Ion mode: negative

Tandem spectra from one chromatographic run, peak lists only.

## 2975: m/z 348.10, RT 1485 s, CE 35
207.00 100
290.83 28
303.99 97
305.07 6

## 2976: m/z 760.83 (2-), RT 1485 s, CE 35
713.88 4
714.90 42
736.76 21
737.63 100

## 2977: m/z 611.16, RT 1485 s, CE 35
285.13 22
286.95 100
288.11 20
300.98 6
449.04 25
485.26 5
565.07 7
566.01 8
567.32 7

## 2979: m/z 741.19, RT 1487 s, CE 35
255.02 15
270.99 23
298.97 5
299.98 100
301.01 60
302.07 7
325.14 5
342.91 23
344.03 5
475.02 24
475.98 4
546.94 5
573.05 5
591.09 46
592.17 14
609.09 87
610.15 25
716.46 4
723.03 14

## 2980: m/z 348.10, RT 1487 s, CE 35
206.97 96
208.10 4
290.78 29
304.01 100
305.05 6

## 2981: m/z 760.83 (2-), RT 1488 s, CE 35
714.22 9
714.84 43
737.02 28
737.68 100

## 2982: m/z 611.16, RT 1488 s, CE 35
285.08 36
285.97 7
286.97 100
288.01 14
300.93 6
449.07 23
450.05 6
475.02 7
485.13 11
562.95 4
565.14 16
566.07 11
567.21 11

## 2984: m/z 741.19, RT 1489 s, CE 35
254.95 11
270.99 23
272.07 5
299.07 8
300.02 100
301.00 49
302.02 6
325.09 5
343.08 19
475.04 27
547.09 7
573.19 4
591.07 48
592.11 10
609.07 89
610.21 19
723.10 10

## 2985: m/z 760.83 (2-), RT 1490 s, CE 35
714.27 13
714.90 32
736.70 16
737.61 100

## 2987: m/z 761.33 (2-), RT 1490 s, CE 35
714.71 27
715.40 14
736.71 13
737.74 100

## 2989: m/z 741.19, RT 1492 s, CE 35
255.00 8
270.94 19
272.05 6
298.98 6
300.01 100
300.99 70
301.88 5
325.20 4
343.04 20
344.08 5
355.04 5
373.07 4
474.99 30
547.05 7
573.01 4
591.00 48
592.13 13
609.04 95
610.02 23
716.48 8
723.11 16

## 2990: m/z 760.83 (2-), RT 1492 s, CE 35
713.92 9
714.80 38
736.64 24
737.61 100
